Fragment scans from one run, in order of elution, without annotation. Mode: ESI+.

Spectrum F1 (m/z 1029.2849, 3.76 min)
> 353.104 42
> 369.065 321
> 387.076 896
> 388.080 215
> 389.083 40
> 699.177 999
> 700.178 402
> 701.181 88

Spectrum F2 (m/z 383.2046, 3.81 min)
> 100.077 57
> 110.068 89
> 111.093 66
> 121.063 66
> 123.078 59
> 178.052 61
> 189.101 59
> 190.086 67
> 207.103 72
> 233.133 58
> 235.099 65
> 237.110 64
> 280.079 57
> 363.176 59
> 365.188 90
> 381.179 108
> 381.229 106
> 383.203 999

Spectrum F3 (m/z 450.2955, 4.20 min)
> 95.061 51
> 95.086 30
> 110.072 413
> 111.076 29
> 112.086 49
> 133.103 23
> 136.060 32
> 149.097 25
> 156.078 341
> 157.081 31
> 160.098 33
> 180.103 24
> 404.292 320
> 405.294 92
> 406.305 101
> 432.277 23
> 448.284 34
> 450.295 999

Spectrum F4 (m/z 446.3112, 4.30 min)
> 101.060 90
> 107.051 66
> 133.065 46
> 136.062 261
> 142.086 296
> 151.111 56
> 156.076 56
> 160.097 999
> 161.098 77
> 260.184 85
> 293.210 64
> 332.204 140
> 402.275 46

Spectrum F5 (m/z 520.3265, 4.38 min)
> 123.047 29
> 133.103 36
> 137.060 27
> 137.096 23
> 149.061 33
> 173.132 32
> 183.097 23
> 197.078 28
> 255.113 31
> 262.140 25
> 307.115 30
> 384.259 29
> 402.268 52
> 403.273 24
> 420.278 30
> 517.300 27
> 518.319 45
> 520.328 999

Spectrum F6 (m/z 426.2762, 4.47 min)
> 83.087 72
> 101.060 102
> 121.064 50
> 126.092 94
> 144.101 112
> 159.116 56
> 161.095 67
> 175.144 50
> 210.146 50
> 272.152 135
> 300.186 204
> 301.192 999
> 302.193 272
> 306.288 49
> 312.218 65
> 338.238 58
> 424.311 109
> 426.274 502

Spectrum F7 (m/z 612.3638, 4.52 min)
> 180.101 45
> 487.281 999
> 488.285 284
> 489.281 47
> 612.363 879

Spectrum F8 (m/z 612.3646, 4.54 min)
> 137.057 43
> 180.102 123
> 303.173 65
> 309.167 69
> 319.161 56
> 351.209 65
> 485.282 46
> 487.281 999
> 488.285 254
> 489.292 56
> 609.316 48
> 610.364 68
> 612.363 677

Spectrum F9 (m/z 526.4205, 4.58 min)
> 107.085 24
> 114.091 72
> 177.058 21
> 181.085 20
> 195.103 20
> 199.184 77
> 216.208 30
> 237.109 22
> 331.081 332
> 332.084 46
> 367.180 44
> 413.343 30
> 467.386 51
> 468.394 20
> 523.292 21
> 524.352 46
> 524.410 44
> 526.422 999

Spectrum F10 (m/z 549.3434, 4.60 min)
> 299.176 424
> 300.183 999
> 301.187 234
> 424.259 119
> 425.267 211
> 426.268 69
> 549.343 288

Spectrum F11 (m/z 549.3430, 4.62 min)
> 299.176 474
> 300.183 999
> 301.188 230
> 424.260 151
> 425.265 137
> 426.272 143
> 547.327 74
> 549.344 329

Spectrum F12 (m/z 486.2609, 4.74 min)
> 121.103 53
> 173.132 59
> 180.102 77
> 182.080 103
> 209.080 70
> 253.142 999
> 254.145 143
> 255.146 68
> 291.138 56
> 305.133 68
> 329.150 76
> 345.143 96
> 346.155 134
> 361.177 384
> 362.178 66
> 386.267 90
> 483.271 69
> 486.259 444

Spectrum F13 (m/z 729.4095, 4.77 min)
> 269.107 118
> 287.117 164
> 305.127 509
> 306.132 66
> 323.139 57
> 499.258 999
> 500.262 256
> 501.264 60
> 517.268 40

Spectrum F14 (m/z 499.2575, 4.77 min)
> 251.097 61
> 257.111 47
> 269.107 396
> 270.111 45
> 287.116 625
> 288.120 87
> 305.127 999
> 306.132 150
> 323.136 119
> 368.261 43
> 386.273 87
> 404.278 85
> 499.260 134

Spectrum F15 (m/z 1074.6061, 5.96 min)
> 342.181 85
> 489.247 150
> 560.324 60
> 588.320 237
> 589.322 107
> 701.401 164
> 702.405 76
> 733.428 59
> 848.439 102
> 849.443 65
> 897.532 62
> 961.521 286
> 962.523 174
> 963.525 56
> 1010.609 97
> 1011.608 57
> 1046.605 55
> 1074.604 999

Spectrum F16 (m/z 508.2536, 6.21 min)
> 121.104 49
> 123.042 48
> 179.105 46
> 364.200 42
> 393.208 42
> 420.732 82
> 441.213 49
> 448.224 75
> 448.725 78
> 455.235 48
> 462.256 97
> 462.756 69
> 463.263 51
> 476.255 999
> 476.756 582
> 477.256 178
> 477.765 64
> 506.317 50

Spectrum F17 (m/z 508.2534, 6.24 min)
> 137.133 49
> 209.077 48
> 249.115 56
> 267.126 93
> 391.696 94
> 399.188 51
> 420.738 89
> 434.236 61
> 448.222 74
> 448.731 68
> 449.223 83
> 455.230 98
> 462.250 87
> 462.763 81
> 476.255 999
> 476.758 671
> 477.257 195
> 506.326 50

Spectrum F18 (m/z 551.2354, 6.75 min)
> 123.079 30
> 137.058 25
> 195.099 25
> 237.108 29
> 255.123 24
> 271.114 27
> 283.116 49
> 479.249 30
> 492.218 43
> 493.224 28
> 507.244 66
> 508.221 31
> 523.229 29
> 523.257 35
> 524.234 34
> 549.289 28
> 549.368 32
> 551.233 999

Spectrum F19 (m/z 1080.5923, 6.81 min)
> 123.041 23
> 137.095 16
> 283.113 19
> 385.191 16
> 411.215 26
> 553.286 50
> 1080.591 999

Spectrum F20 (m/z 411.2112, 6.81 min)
> 93.072 64
> 105.072 82
> 107.086 110
> 123.042 62
> 123.081 88
> 123.117 70
> 128.069 103
> 133.100 102
> 135.116 96
> 137.057 64
> 147.117 65
> 159.122 117
> 179.068 83
> 181.083 76
> 209.077 105
> 223.095 122
> 267.121 92
> 411.216 999

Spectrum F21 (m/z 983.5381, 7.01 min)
> 97.065 12
> 137.057 20
> 153.056 11
> 181.082 11
> 191.070 16
> 195.061 11
> 197.078 11
> 209.075 14
> 255.124 11
> 265.105 14
> 500.259 17
> 521.267 11
> 539.795 12
> 540.291 18
> 551.259 26
> 565.239 17
> 566.246 11
> 983.539 999

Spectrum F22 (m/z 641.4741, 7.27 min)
> 123.040 65
> 137.059 80
> 193.083 56
> 209.078 86
> 211.093 68
> 323.147 67
> 341.157 268
> 342.160 89
> 343.172 98
> 343.222 999
> 344.225 199
> 345.154 79
> 517.231 58
> 535.236 48
> 552.244 84
> 579.226 69
> 639.246 123
> 639.445 100

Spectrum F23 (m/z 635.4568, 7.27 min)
> 137.057 178
> 197.076 138
> 209.077 125
> 321.239 381
> 322.243 120
> 337.127 94
> 337.160 257
> 337.207 320
> 339.146 230
> 339.175 158
> 341.156 241
> 355.218 999
> 356.219 260
> 373.227 812
> 374.227 213
> 552.243 110
> 633.416 110
> 635.457 347

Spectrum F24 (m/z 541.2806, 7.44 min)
> 97.064 68
> 123.043 90
> 165.054 74
> 195.100 75
> 197.079 102
> 209.077 78
> 223.095 86
> 235.134 80
> 237.110 103
> 255.121 116
> 340.323 85
> 465.222 105
> 481.245 65
> 523.276 81
> 538.253 485
> 539.255 180
> 539.403 106
> 541.279 999

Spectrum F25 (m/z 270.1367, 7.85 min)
> 182.085 97
> 188.084 129
> 189.093 188
> 195.092 300
> 196.101 337
> 202.100 169
> 203.107 313
> 204.117 99
> 209.089 113
> 210.115 277
> 218.094 150
> 218.132 141
> 225.105 109
> 230.096 154
> 231.119 253
> 233.116 144
> 240.126 999
> 252.126 168

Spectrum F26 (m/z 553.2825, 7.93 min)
> 123.043 49
> 181.086 101
> 195.099 63
> 237.111 63
> 307.152 49
> 423.255 46
> 495.281 81
> 523.270 308
> 524.274 117
> 525.283 70
> 535.269 267
> 536.279 86
> 537.278 59
> 550.266 49
> 550.630 55
> 551.264 999
> 551.369 71
> 553.283 629

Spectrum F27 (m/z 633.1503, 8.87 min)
> 123.042 166
> 137.058 156
> 181.085 170
> 195.099 130
> 197.079 135
> 211.095 97
> 237.110 144
> 251.126 103
> 255.124 144
> 295.154 108
> 297.130 82
> 311.142 78
> 313.160 77
> 327.144 82
> 329.159 316
> 357.066 177
> 631.456 135
> 633.151 999

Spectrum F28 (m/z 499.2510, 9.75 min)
> 123.042 999
> 137.059 423
> 179.069 263
> 179.106 217
> 181.084 814
> 195.098 404
> 197.077 249
> 211.096 200
> 223.095 201
> 235.130 266
> 237.111 475
> 237.145 205
> 251.126 345
> 253.142 208
> 255.116 225
> 293.138 205
> 295.153 398
> 497.270 237

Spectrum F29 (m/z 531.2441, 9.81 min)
> 123.041 826
> 137.058 421
> 165.052 175
> 179.069 278
> 181.084 396
> 183.064 153
> 195.098 265
> 197.079 338
> 209.078 457
> 211.095 201
> 223.093 186
> 237.110 215
> 255.120 504
> 269.137 158
> 271.116 230
> 329.156 191
> 529.264 217
> 529.458 999

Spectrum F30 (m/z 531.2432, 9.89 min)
> 123.042 665
> 137.057 306
> 179.069 271
> 181.084 165
> 183.062 141
> 195.101 139
> 197.077 271
> 209.078 204
> 211.093 173
> 223.094 129
> 237.112 211
> 251.126 141
> 255.120 385
> 267.119 153
> 269.136 143
> 271.112 150
> 329.156 110
> 529.458 999

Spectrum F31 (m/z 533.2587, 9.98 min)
> 123.042 999
> 137.058 474
> 153.053 178
> 179.068 271
> 180.074 192
> 181.085 392
> 183.063 186
> 193.083 212
> 195.098 400
> 197.078 376
> 211.095 328
> 237.110 291
> 255.121 535
> 269.136 196
> 530.452 254
> 531.289 204
> 531.391 314
> 531.447 236

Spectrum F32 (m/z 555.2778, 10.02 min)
> 123.042 999
> 137.059 523
> 179.070 317
> 181.084 502
> 193.084 260
> 195.099 407
> 197.078 602
> 209.078 424
> 235.129 307
> 237.109 529
> 251.123 285
> 253.106 346
> 255.120 375
> 295.150 372
> 309.165 376
> 311.148 242
> 553.292 250
> 555.279 267

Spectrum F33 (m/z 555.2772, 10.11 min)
> 123.043 999
> 137.057 505
> 179.068 209
> 181.084 506
> 193.085 386
> 195.098 433
> 197.079 428
> 209.079 360
> 223.096 251
> 235.130 229
> 237.110 577
> 251.126 302
> 255.120 223
> 293.135 279
> 295.150 424
> 309.170 234
> 311.147 288
> 553.295 338

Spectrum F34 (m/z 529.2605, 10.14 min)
> 123.042 999
> 137.058 726
> 179.105 270
> 181.082 401
> 183.063 236
> 195.100 301
> 197.077 531
> 209.079 528
> 211.095 348
> 223.095 323
> 237.110 457
> 253.107 231
> 255.120 264
> 267.119 426
> 281.136 262
> 283.117 326
> 325.166 234
> 527.284 254

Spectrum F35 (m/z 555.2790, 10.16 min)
> 123.043 999
> 137.058 338
> 179.067 270
> 179.104 284
> 181.084 614
> 193.083 270
> 195.100 495
> 197.079 307
> 209.078 301
> 223.095 320
> 235.128 364
> 237.109 679
> 251.126 390
> 255.122 311
> 267.120 210
> 295.151 340
> 553.289 292
> 555.287 342

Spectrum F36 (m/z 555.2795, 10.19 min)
> 123.043 999
> 137.057 408
> 181.085 676
> 183.063 339
> 193.085 341
> 195.100 435
> 197.079 389
> 209.080 308
> 223.096 324
> 235.131 324
> 237.109 615
> 251.126 343
> 255.120 390
> 293.174 231
> 295.152 356
> 311.146 288
> 553.283 297
> 555.278 382

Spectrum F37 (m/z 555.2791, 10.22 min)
> 123.042 999
> 137.057 676
> 177.088 311
> 181.085 719
> 183.061 296
> 193.084 290
> 195.100 521
> 197.078 385
> 209.077 409
> 223.096 464
> 237.109 659
> 251.126 577
> 255.121 393
> 293.137 298
> 295.154 568
> 311.144 460
> 553.294 300
> 555.278 294

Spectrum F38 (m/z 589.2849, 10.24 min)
> 123.042 999
> 137.058 496
> 181.084 609
> 183.063 327
> 195.099 503
> 197.077 507
> 209.079 340
> 211.096 280
> 221.115 208
> 237.108 391
> 253.139 249
> 255.120 538
> 269.137 264
> 271.119 224
> 329.156 730
> 587.302 321
> 587.466 232
> 587.506 209

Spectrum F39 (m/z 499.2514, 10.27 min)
> 123.043 999
> 137.058 401
> 177.088 297
> 181.084 617
> 183.061 320
> 193.084 307
> 195.100 469
> 197.078 331
> 207.101 271
> 209.080 306
> 223.094 382
> 235.132 378
> 237.109 598
> 251.124 309
> 255.119 369
> 295.152 393
> 311.147 272
> 497.271 310

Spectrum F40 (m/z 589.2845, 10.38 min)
> 123.042 999
> 137.057 779
> 177.090 290
> 179.071 288
> 181.084 621
> 183.063 320
> 193.085 262
> 195.099 462
> 197.078 930
> 209.077 447
> 237.112 411
> 253.105 261
> 255.120 548
> 269.137 292
> 311.148 335
> 329.156 733
> 587.301 284
> 587.461 352

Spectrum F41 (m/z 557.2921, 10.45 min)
> 123.043 999
> 137.058 330
> 179.068 243
> 181.084 648
> 195.099 548
> 197.079 482
> 209.079 424
> 223.095 322
> 237.110 634
> 251.127 305
> 255.120 374
> 267.119 243
> 283.116 298
> 295.149 417
> 311.147 259
> 329.159 236
> 555.285 309
> 557.292 286

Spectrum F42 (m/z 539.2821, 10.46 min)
> 123.043 999
> 137.058 251
> 177.088 324
> 181.084 391
> 193.084 357
> 195.099 424
> 197.081 246
> 209.079 258
> 221.116 271
> 223.094 461
> 235.132 416
> 237.109 561
> 267.119 234
> 293.136 299
> 295.151 356
> 309.169 256
> 537.263 250
> 539.282 521

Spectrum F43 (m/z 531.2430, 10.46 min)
> 123.042 999
> 137.059 346
> 165.054 222
> 179.068 189
> 181.084 500
> 193.084 300
> 195.099 385
> 197.080 472
> 209.078 418
> 211.094 415
> 221.116 202
> 237.109 305
> 255.121 583
> 267.122 300
> 269.137 216
> 329.158 188
> 529.414 226
> 529.455 229

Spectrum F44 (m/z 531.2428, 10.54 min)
> 123.042 999
> 137.058 981
> 181.084 744
> 183.062 378
> 193.084 332
> 195.100 455
> 197.078 676
> 207.101 278
> 209.078 577
> 211.094 323
> 223.094 336
> 237.109 630
> 255.120 942
> 267.121 279
> 311.146 326
> 329.156 277
> 529.260 267
> 529.424 373

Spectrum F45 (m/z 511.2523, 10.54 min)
> 121.064 393
> 123.042 999
> 137.059 407
> 179.069 306
> 179.104 292
> 181.084 623
> 193.084 493
> 195.099 326
> 197.078 347
> 209.079 520
> 223.097 375
> 235.133 286
> 237.109 528
> 255.122 297
> 267.119 370
> 509.264 455
> 509.306 288
> 511.250 454

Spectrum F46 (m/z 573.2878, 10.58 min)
> 123.042 999
> 137.059 459
> 179.069 302
> 181.083 665
> 183.063 326
> 195.100 539
> 197.079 492
> 209.077 425
> 237.109 469
> 251.125 312
> 253.144 336
> 255.121 494
> 267.120 274
> 295.153 328
> 311.147 291
> 329.157 442
> 571.502 295
> 573.294 277

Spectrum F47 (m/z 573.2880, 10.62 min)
> 123.042 999
> 137.058 492
> 179.066 229
> 181.084 743
> 183.065 309
> 193.085 274
> 195.098 442
> 197.079 386
> 237.110 413
> 251.128 265
> 253.143 222
> 255.119 350
> 269.137 218
> 283.120 229
> 295.153 266
> 311.147 316
> 329.156 373
> 573.286 278

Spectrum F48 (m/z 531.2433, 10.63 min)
> 123.042 999
> 137.058 621
> 181.085 517
> 183.062 222
> 193.084 269
> 195.099 422
> 197.078 639
> 209.079 308
> 211.095 240
> 223.095 192
> 235.131 187
> 237.111 233
> 255.120 684
> 267.121 207
> 295.152 290
> 329.160 207
> 529.269 200
> 529.423 277

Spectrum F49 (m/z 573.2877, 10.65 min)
> 123.042 999
> 137.058 777
> 179.069 393
> 181.083 939
> 183.064 334
> 193.084 397
> 195.099 367
> 197.079 718
> 209.080 284
> 237.110 521
> 251.124 265
> 253.103 299
> 253.141 380
> 255.122 528
> 267.120 369
> 329.155 371
> 571.507 309
> 573.290 289

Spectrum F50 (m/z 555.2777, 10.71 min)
> 123.042 999
> 137.058 469
> 179.069 391
> 179.104 359
> 181.084 744
> 195.099 630
> 197.079 334
> 209.079 410
> 223.096 344
> 237.110 656
> 251.126 378
> 253.104 333
> 255.120 356
> 267.122 321
> 295.152 422
> 309.165 339
> 553.287 339
> 555.281 347

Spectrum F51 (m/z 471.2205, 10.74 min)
> 123.042 970
> 137.059 308
> 177.092 195
> 181.083 605
> 193.083 314
> 195.100 228
> 197.079 410
> 207.098 240
> 209.080 999
> 211.093 227
> 223.095 429
> 237.110 351
> 251.125 231
> 255.120 344
> 267.122 325
> 311.145 196
> 469.237 261
> 469.318 216

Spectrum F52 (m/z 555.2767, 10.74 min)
> 123.042 999
> 137.058 271
> 179.069 287
> 181.084 757
> 193.084 300
> 195.098 323
> 197.078 355
> 209.079 351
> 235.130 262
> 237.109 554
> 251.127 279
> 253.105 227
> 253.140 220
> 255.122 258
> 267.120 259
> 295.152 286
> 309.174 227
> 553.297 270

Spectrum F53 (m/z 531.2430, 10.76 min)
> 123.042 999
> 137.058 695
> 179.068 285
> 181.084 770
> 183.064 259
> 193.085 327
> 195.099 408
> 197.079 756
> 209.078 416
> 211.094 395
> 223.094 220
> 237.112 407
> 253.106 236
> 255.121 664
> 267.119 252
> 271.115 296
> 529.260 329
> 529.419 421

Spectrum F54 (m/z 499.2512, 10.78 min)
> 123.043 999
> 137.058 287
> 177.090 259
> 179.069 339
> 179.104 291
> 181.084 617
> 183.064 291
> 193.083 215
> 195.101 315
> 197.079 321
> 223.093 287
> 235.129 263
> 237.109 522
> 251.125 329
> 255.120 475
> 295.151 413
> 309.168 290
> 499.253 346

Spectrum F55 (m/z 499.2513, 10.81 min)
> 121.062 206
> 123.042 999
> 137.057 334
> 179.068 319
> 179.105 233
> 181.085 494
> 183.063 204
> 195.100 405
> 197.077 411
> 209.079 250
> 223.094 222
> 235.131 278
> 237.110 653
> 255.120 463
> 295.151 399
> 311.145 205
> 497.269 298
> 499.253 277

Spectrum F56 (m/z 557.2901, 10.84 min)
> 123.042 999
> 137.058 465
> 177.087 255
> 179.069 249
> 179.105 282
> 181.084 762
> 193.083 268
> 195.099 620
> 197.079 394
> 209.079 288
> 223.093 334
> 237.110 648
> 251.125 232
> 255.122 318
> 277.142 230
> 295.151 398
> 311.145 253
> 555.308 342

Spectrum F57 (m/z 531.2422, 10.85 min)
> 123.042 999
> 137.057 556
> 181.084 525
> 183.064 186
> 193.086 185
> 195.100 265
> 197.079 773
> 209.079 288
> 211.093 261
> 221.115 160
> 223.095 240
> 237.107 243
> 255.122 392
> 267.120 269
> 325.163 175
> 329.157 234
> 529.264 151
> 529.426 156

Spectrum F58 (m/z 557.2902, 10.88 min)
> 121.063 286
> 123.042 999
> 137.058 486
> 181.084 728
> 193.084 283
> 195.100 428
> 197.079 436
> 209.077 301
> 211.094 258
> 223.094 452
> 235.130 315
> 237.111 513
> 251.124 318
> 255.122 447
> 267.119 296
> 295.152 475
> 311.147 337
> 557.294 273

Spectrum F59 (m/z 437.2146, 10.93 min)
> 121.063 274
> 123.043 501
> 163.072 233
> 177.089 246
> 179.068 308
> 179.105 247
> 181.084 232
> 193.084 364
> 195.099 229
> 209.079 999
> 223.095 220
> 237.113 276
> 249.111 249
> 267.122 285
> 295.153 229
> 435.199 368
> 435.235 355
> 437.212 565

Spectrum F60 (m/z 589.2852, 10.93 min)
> 123.044 999
> 137.057 373
> 179.069 202
> 181.083 455
> 183.064 231
> 195.100 360
> 197.079 635
> 209.078 263
> 211.093 293
> 237.109 373
> 251.128 208
> 255.120 507
> 267.122 214
> 293.139 206
> 311.145 247
> 329.158 434
> 587.296 221
> 589.288 226

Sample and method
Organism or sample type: Ceratotherium simum simum
MS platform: maXis
Preparation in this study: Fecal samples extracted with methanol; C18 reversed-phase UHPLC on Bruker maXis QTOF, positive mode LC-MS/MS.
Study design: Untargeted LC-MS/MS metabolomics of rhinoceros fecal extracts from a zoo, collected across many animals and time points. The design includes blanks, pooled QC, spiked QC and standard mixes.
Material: feces
Extract: methanol
Method: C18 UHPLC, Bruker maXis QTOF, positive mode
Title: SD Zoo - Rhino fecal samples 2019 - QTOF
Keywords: rhino, transition, fecal metabolome
